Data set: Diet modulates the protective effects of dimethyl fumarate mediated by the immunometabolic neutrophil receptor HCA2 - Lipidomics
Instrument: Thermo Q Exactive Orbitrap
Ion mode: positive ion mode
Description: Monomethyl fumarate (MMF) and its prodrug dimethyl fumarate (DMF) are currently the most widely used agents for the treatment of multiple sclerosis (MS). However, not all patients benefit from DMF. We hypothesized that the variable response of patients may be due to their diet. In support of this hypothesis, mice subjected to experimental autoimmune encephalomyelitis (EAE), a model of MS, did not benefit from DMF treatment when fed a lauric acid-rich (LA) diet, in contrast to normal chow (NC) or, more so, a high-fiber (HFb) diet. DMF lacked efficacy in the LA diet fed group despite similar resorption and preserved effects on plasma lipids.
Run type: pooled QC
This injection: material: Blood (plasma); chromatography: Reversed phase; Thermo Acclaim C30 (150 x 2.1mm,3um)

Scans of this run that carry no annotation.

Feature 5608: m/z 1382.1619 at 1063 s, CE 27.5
M/Z:
183.1752 411.3477 433.3318 439.3804 461.3628 467.4106 489.3938 493.4272 515.4080 521.4579 543.4428 689.5717 715.5869
intensity:
0.02 0.06 0.08 0.07 0.06 0.07 0.06 0.08 0.10 0.05 0.06 0.50 1.00

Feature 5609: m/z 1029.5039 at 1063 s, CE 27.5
M/Z:
90.9770 91.9512 158.9642 242.3068
intensity:
0.29 1.00 0.38 0.23

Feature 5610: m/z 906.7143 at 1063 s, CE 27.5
M/Z:
81.0702 91.9533 184.0742 209.1802 310.3811 337.2733 456.9946 469.4178 555.2618
intensity:
0.32 1.00 0.92 0.27 0.29 0.42 0.31 0.27 0.32

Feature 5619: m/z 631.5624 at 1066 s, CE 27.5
M/Z:
57.0645 68.0843 91.9525 278.8289 284.1784 631.5587
intensity:
0.07 0.08 0.48 0.07 0.08 1.00

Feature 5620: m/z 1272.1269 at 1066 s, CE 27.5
M/Z:
91.9527 107.8910 605.5480 689.5687 690.5663 976.7018
intensity:
1.00 0.40 0.64 0.78 0.91 0.58

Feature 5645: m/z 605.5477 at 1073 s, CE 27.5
M/Z:
77.0492 91.9487 93.0371 93.9631 137.9514 226.1754 551.7510 605.5467
intensity:
0.11 0.23 0.16 0.11 0.11 0.14 0.13 1.00

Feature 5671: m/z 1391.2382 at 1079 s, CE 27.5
M/Z:
386.3606 541.4194 623.1094 672.6286 741.6034
intensity:
0.06 0.08 0.07 1.00 0.68

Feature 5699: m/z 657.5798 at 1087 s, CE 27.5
M/Z:
64.0002 85.0134 91.9499 470.3259 657.5833
intensity:
0.06 0.09 0.29 0.09 1.00

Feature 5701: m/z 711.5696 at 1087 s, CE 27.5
M/Z:
91.9482 91.9541 112.8430 128.1169 325.2141 327.2289 343.2260 453.5029 711.5704
intensity:
0.14 0.21 0.07 0.07 0.81 0.12 0.39 0.10 1.00

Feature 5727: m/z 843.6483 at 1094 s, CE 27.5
M/Z:
58.9806 63.0024 71.9204 91.8775 91.9525 184.0740 218.2169 247.1549 303.6767 441.9604 576.3704 843.6460
intensity:
0.06 0.06 0.07 0.07 0.34 1.00 0.07 0.07 0.07 0.08 0.08 0.17

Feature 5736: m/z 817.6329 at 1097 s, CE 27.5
M/Z:
71.0862 91.9483 91.9545 100.9001 183.1746 184.0745 224.0739 267.2849 312.9028 351.2293 467.4090 617.4540 817.6235
intensity:
0.09 0.24 0.13 0.08 0.08 0.32 0.07 0.09 0.10 0.08 0.20 0.15 1.00

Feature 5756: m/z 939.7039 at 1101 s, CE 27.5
M/Z:
91.9487 91.9549 235.9586 317.2088 381.8422 490.8098 535.6732 635.4641 664.3793 939.7076
intensity:
0.32 0.23 0.09 1.00 0.12 0.12 0.12 0.24 0.13 0.55

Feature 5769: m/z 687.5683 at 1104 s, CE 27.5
M/Z:
68.0500 91.9483 91.9543 303.2303 319.2256 410.0983 687.5610
intensity:
0.18 0.37 0.44 0.39 1.00 0.23 0.67

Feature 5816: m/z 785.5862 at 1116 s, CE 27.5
M/Z:
60.0380 76.1003 90.9770 91.9529 183.1749 184.0739 435.5050 439.3829 463.2392 463.3082 467.4098 489.3901 495.4423 517.4232 717.4882 717.6037 779.3754
intensity:
0.03 0.04 0.09 0.17 0.07 0.18 0.05 0.07 0.06 0.05 0.19 0.18 0.12 0.13 0.07 1.00 0.05

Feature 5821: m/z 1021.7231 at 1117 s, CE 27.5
M/Z:
79.0531 91.9537 119.8478 156.1928 182.9678 319.0436 402.7669 402.8192 693.4824 717.4866 1021.7188
intensity:
0.27 1.00 0.31 0.26 0.30 0.39 0.34 0.30 0.67 0.46 0.89

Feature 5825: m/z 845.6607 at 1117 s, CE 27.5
M/Z:
91.0406 91.9490 91.9545 95.0860 104.0803 128.9719 184.0738 517.3417 541.4193 565.4247 845.6613
intensity:
0.23 0.53 0.38 0.22 0.23 0.26 0.65 0.26 0.33 0.36 1.00

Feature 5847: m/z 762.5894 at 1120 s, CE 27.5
M/Z:
53.0503 63.9926 65.0711 76.1086 91.9494 184.0747 197.7668 205.1896 262.3152 283.3434 384.8319 446.4626
intensity:
0.30 0.27 0.35 0.28 1.00 0.92 0.48 0.36 0.34 0.36 0.35 0.39

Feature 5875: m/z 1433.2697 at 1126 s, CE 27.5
M/Z:
183.1737 254.9342 286.0959 439.3817 467.4091 495.4406 521.4577 655.6404 662.0215
intensity:
0.18 0.14 0.14 0.79 0.25 0.42 1.00 0.14 0.14

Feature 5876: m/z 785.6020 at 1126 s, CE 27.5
M/Z:
91.9526 184.0742 439.3818 517.4218 548.3240 583.9471 717.6044
intensity:
1.00 0.38 0.14 0.22 0.17 0.14 0.91

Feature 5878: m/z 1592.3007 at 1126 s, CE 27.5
M/Z:
151.3261 155.0435 164.1799 209.2016 217.2746 271.6187 284.9531 357.2325 399.2166 619.4730 845.6635 897.7025
intensity:
0.10 0.09 0.09 0.11 0.10 0.11 0.11 0.13 0.13 0.17 0.18 1.00

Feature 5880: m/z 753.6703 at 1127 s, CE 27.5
M/Z:
91.9490 91.9553 164.9218 184.0741 192.1223 449.1729 675.9266 701.3905 709.6161
intensity:
1.00 0.69 0.29 0.74 0.33 0.40 0.41 0.37 0.32

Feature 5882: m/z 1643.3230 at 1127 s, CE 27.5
M/Z:
140.3460 249.8649 274.4517 546.1563 655.9092 947.7172 948.7211 1143.1564 1147.9700 1150.3712 1192.8859 1410.5515 1522.9620
intensity:
0.16 0.21 0.22 0.28 0.27 1.00 0.94 0.31 0.31 0.29 0.33 0.32 0.31

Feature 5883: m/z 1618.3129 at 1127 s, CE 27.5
M/Z:
111.6571 157.9176 159.0937 187.5364 189.1992 205.2544 208.1947 259.1727 470.9014 485.6369 897.6989 957.3953 1341.6615 1485.5626
intensity:
0.19 0.24 0.19 0.23 0.32 0.27 0.23 0.27 0.34 0.29 1.00 0.43 0.38 0.37

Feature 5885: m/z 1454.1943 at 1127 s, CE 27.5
M/Z:
134.1597 204.1633 523.4109 552.3780 797.2786 1160.1576
intensity:
0.71 0.78 0.76 0.84 1.00 0.84

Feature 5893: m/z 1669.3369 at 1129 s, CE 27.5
M/Z:
136.6717 137.8494 146.0079 204.8920 211.0104 266.2807 275.2072 275.8842 947.7247
intensity:
0.20 0.18 0.18 0.21 0.27 0.23 0.25 0.24 1.00

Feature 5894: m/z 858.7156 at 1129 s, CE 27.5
M/Z:
81.0702 91.9518 151.9839 184.0744 544.5930 575.5045
intensity:
0.22 1.00 0.20 0.95 0.23 0.54

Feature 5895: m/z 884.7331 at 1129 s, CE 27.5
M/Z:
81.0705 91.9528 155.9451 184.0745 601.5181
intensity:
0.45 0.77 0.33 0.91 1.00

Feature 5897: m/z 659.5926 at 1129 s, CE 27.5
M/Z:
91.9493 225.8566 344.3065 659.5856
intensity:
0.34 0.14 0.15 1.00

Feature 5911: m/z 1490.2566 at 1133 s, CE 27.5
M/Z:
744.0627 744.6321 769.6307 770.6409 795.6478 836.0831 1356.0250
intensity:
0.55 0.56 1.00 0.73 0.85 0.48 0.58

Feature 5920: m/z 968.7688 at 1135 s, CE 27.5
M/Z:
67.0545 79.0547 81.0702 91.0544 91.9533 93.0702 107.0857 117.0703 121.1016 129.0706 131.0863 133.1020 150.9122 184.0745 337.7986 617.7809 736.7657
intensity:
0.68 0.47 0.93 0.54 1.00 0.83 0.49 0.45 0.57 0.44 0.58 0.46 0.46 0.50 0.48 0.45 0.47

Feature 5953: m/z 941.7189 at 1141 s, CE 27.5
M/Z:
91.9485 91.9542 138.8717 184.0746 210.1342 214.2091 317.2100 482.0451 495.9158 590.0751 637.4789 647.4999 941.7207
intensity:
0.26 0.32 0.13 0.15 0.15 0.13 1.00 0.18 0.15 0.14 0.24 0.20 0.65

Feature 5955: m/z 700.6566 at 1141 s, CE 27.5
M/Z:
91.9513 165.9586 576.7146 700.6646
intensity:
0.73 0.18 0.21 1.00

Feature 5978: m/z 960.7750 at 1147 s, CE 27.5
M/Z:
70.0524 82.8776 91.9493 91.9551 114.8736 116.1322 186.1504 360.4157 373.0157 464.7140 582.5334 779.4289
intensity:
0.37 0.36 1.00 0.69 0.34 0.33 0.34 0.39 0.36 0.36 0.45 0.44

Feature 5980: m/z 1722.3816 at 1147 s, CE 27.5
M/Z:
126.3684 154.5573 176.2009 180.4991 205.9855 224.3945 235.0298 240.8711 264.4105 285.7422 313.0863 722.3238 821.6661 854.7709 923.7179 924.7126
intensity:
0.21 0.27 0.28 0.31 0.27 0.32 0.26 0.27 0.27 0.28 0.31 0.42 0.68 0.45 1.00 0.97

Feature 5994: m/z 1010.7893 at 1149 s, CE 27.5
M/Z:
91.9519 114.8720 222.1886 286.2381
intensity:
1.00 0.21 0.23 0.19

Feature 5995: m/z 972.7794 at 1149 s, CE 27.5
M/Z:
77.8921 81.0702 91.9488 91.9538 93.0704 95.0857 105.0704 110.1043 131.0866 133.1015 219.1757 273.8497 517.4659
intensity:
0.30 0.80 0.68 0.75 0.51 0.67 0.46 0.37 0.35 0.39 1.00 0.39 0.37

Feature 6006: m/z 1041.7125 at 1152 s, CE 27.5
M/Z:
91.9482 91.9541 126.1665 271.2033 308.1339 446.9923 973.7142
intensity:
0.47 0.92 0.35 0.33 0.38 0.33 1.00

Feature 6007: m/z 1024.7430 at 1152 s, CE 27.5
M/Z:
91.9488 91.9551 99.1034 142.1659 395.1161 637.0714 860.0150 1024.7306
intensity:
1.00 0.62 0.29 0.37 0.33 0.37 0.34 0.74

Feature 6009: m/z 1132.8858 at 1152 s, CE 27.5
M/Z:
91.9523 104.9226 113.0935 165.8905 184.0737 231.7722 541.8915 601.7203 631.7125 880.1512 1041.3545
intensity:
0.32 0.07 0.08 0.08 1.00 0.08 0.08 0.08 0.08 0.09 0.10

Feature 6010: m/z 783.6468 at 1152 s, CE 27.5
M/Z:
75.9100 91.9527 97.8624 177.1124 184.0742 316.3657 333.6548 397.4135 415.6884 783.6481
intensity:
0.19 0.64 0.22 0.24 0.90 0.23 0.24 0.24 0.24 1.00

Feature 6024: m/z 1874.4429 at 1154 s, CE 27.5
M/Z:
147.2979 154.6815 195.6835 218.8843 245.1342 354.5981 525.9741 536.7211 731.6340 848.0824 923.7127 924.7153 973.7211 974.7347 1476.3225 1715.4333
intensity:
0.12 0.14 0.14 0.14 0.15 0.17 0.21 0.19 0.21 0.22 0.60 0.23 1.00 0.54 0.23 0.26

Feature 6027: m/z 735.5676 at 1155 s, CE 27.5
M/Z:
61.9823 91.9509 146.1771 161.0101 187.9048 367.2238 382.3082 735.5682
intensity:
0.09 0.45 0.10 0.11 0.11 1.00 0.11 0.43

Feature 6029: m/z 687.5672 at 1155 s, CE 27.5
M/Z:
91.9504 93.8992 148.1004 173.9994 199.8334 243.0702 319.2255 687.5631
intensity:
0.83 0.23 0.20 0.23 0.26 0.29 1.00 0.56

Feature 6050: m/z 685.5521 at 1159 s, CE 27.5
M/Z:
60.9714 91.9486 91.9544 97.9016 172.1586 278.8694 317.2098 360.0387 391.0621
intensity:
0.20 0.45 0.56 0.22 0.24 0.25 1.00 0.25 0.33

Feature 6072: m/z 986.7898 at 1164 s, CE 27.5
M/Z:
91.9492 91.9552 132.8425 184.9310 245.1497 380.4564 717.2271
intensity:
1.00 0.55 0.24 0.26 0.32 0.30 0.30

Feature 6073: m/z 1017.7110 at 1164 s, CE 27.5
M/Z:
91.9486 91.9546 149.1338 172.1449 224.2025 623.5065 645.4870 669.4864 949.7279
intensity:
0.11 0.07 0.05 0.04 0.05 0.07 0.30 0.14 1.00

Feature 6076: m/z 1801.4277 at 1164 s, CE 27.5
M/Z:
302.9639 451.9464 514.5953 620.4741 645.4881 646.4988 669.4869 873.7001 899.7143 923.7177 924.7289 949.7396 950.7241 967.4368 1040.0432 1077.8973 1151.3323 1204.1118 1209.3588 1509.7670 1582.3450 1772.1444
intensity:
0.10 0.11 0.13 0.12 0.36 0.16 0.14 0.30 0.20 0.17 0.19 1.00 0.54 0.13 0.15 0.14 0.14 0.16 0.17 0.16 0.16 0.14

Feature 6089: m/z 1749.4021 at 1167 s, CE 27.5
M/Z:
145.9560 159.0724 177.0735 198.2499 213.7957 242.6962 243.9535 247.3139 265.3192 330.4881 383.2896 400.6227 597.6419 687.7009 774.6043 822.6789 899.7152 950.7326 951.7375 1402.3379
intensity:
0.31 0.33 0.34 0.35 0.41 0.49 0.44 0.43 0.41 0.53 0.54 0.51 0.58 0.58 0.56 0.69 0.66 1.00 0.78 0.61

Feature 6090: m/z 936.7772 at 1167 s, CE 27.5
M/Z:
91.9469 91.9532 106.4980 233.6721 554.4144
intensity:
0.27 1.00 0.10 0.11 0.11

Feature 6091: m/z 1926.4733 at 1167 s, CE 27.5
M/Z:
143.2852 176.6342 398.1888 539.0526 671.5076 949.7301 950.7321 999.7272 1000.7518 1438.3887 1814.3938
intensity:
0.13 0.18 0.23 0.23 0.34 0.98 0.50 1.00 0.36 0.31 0.31

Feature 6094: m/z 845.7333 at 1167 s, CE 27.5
M/Z:
74.9009 88.9809 91.9505 92.9270 166.1046 227.0920 332.8281 550.9872 790.7264
intensity:
0.20 0.17 1.00 0.18 0.17 0.17 0.20 0.17 0.21

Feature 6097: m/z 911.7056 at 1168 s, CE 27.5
M/Z:
86.0022 91.9529 134.9041 163.0007 213.7984 308.3129 328.8906 911.7045
intensity:
0.18 1.00 0.23 0.25 0.24 0.25 0.28 0.64

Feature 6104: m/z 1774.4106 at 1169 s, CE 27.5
M/Z:
138.2683 201.8087 262.7583 453.7184 898.9778 1002.4124 1004.7925
intensity:
0.58 0.53 0.75 0.72 0.92 1.00 0.85

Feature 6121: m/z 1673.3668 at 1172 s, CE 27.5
M/Z:
133.1594 339.2886 357.0585 412.7937 561.4152 619.4824 623.5099 645.4860 646.4918 647.5007 667.4766 669.4889 670.4902 745.6452 811.7850 923.7172 924.7239 940.0038 949.7283 950.7318 1151.1135 1630.3086
intensity:
0.03 0.03 0.03 0.03 0.03 0.04 0.04 0.26 0.11 0.05 0.06 0.10 0.04 0.05 0.04 0.12 0.06 0.04 1.00 0.82 0.04 0.05

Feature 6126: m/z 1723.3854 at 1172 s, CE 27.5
M/Z:
118.9347 128.6297 131.5809 136.8499 161.2404 166.5610 171.9615 239.0317 338.3800 450.7442 588.8909 615.1900 671.5066 999.7441 1000.7544
intensity:
0.11 0.16 0.13 0.14 0.16 0.15 0.14 0.17 0.18 0.22 0.22 0.27 0.48 1.00 0.72

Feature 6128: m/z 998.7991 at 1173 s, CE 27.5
M/Z:
91.9523 95.0856 172.9883 369.0300 418.3520 435.8022
intensity:
1.00 0.26 0.27 0.39 0.28 0.27

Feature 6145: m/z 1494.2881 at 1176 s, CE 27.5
M/Z:
109.1015 467.4104 468.4109 489.3918 490.3969 495.4383 515.4053 517.4222 521.4565 523.4724 524.4765 543.4393 545.4549 546.4565 549.4879 550.4929 571.4706 572.4713 745.6345 746.6380 771.6500 772.6533
intensity:
0.03 0.13 0.04 0.14 0.04 0.05 0.04 0.07 0.06 0.07 0.03 0.09 0.06 0.04 0.06 0.03 0.09 0.05 0.55 0.51 0.94 1.00

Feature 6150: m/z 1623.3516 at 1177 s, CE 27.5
M/Z:
172.9180 176.8445 212.4319 221.3400 232.7320 292.5526 308.5134 424.7227 454.2897 595.4781 617.9083 619.4732 623.5096 645.4887 864.1862 873.6956 899.7104 900.7173 1113.7828
intensity:
0.05 0.05 0.06 0.06 0.06 0.05 0.07 0.07 0.07 0.10 0.09 0.16 0.08 0.15 0.08 0.27 1.00 0.84 0.09

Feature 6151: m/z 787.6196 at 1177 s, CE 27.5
M/Z:
91.9467 91.9529 184.0739 185.0790 207.9355 270.0803 270.1119 583.1303 746.6331
intensity:
0.11 0.65 1.00 0.10 0.07 0.09 0.09 0.10 0.12

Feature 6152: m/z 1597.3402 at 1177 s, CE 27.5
M/Z:
131.4051 131.4522 145.7632 159.9285 171.6279 191.7975 198.6205 225.0757 230.0693 259.7148 340.7958 873.7006 874.7023
intensity:
0.17 0.14 0.18 0.20 0.19 0.17 0.23 0.23 0.22 0.26 0.25 0.98 1.00
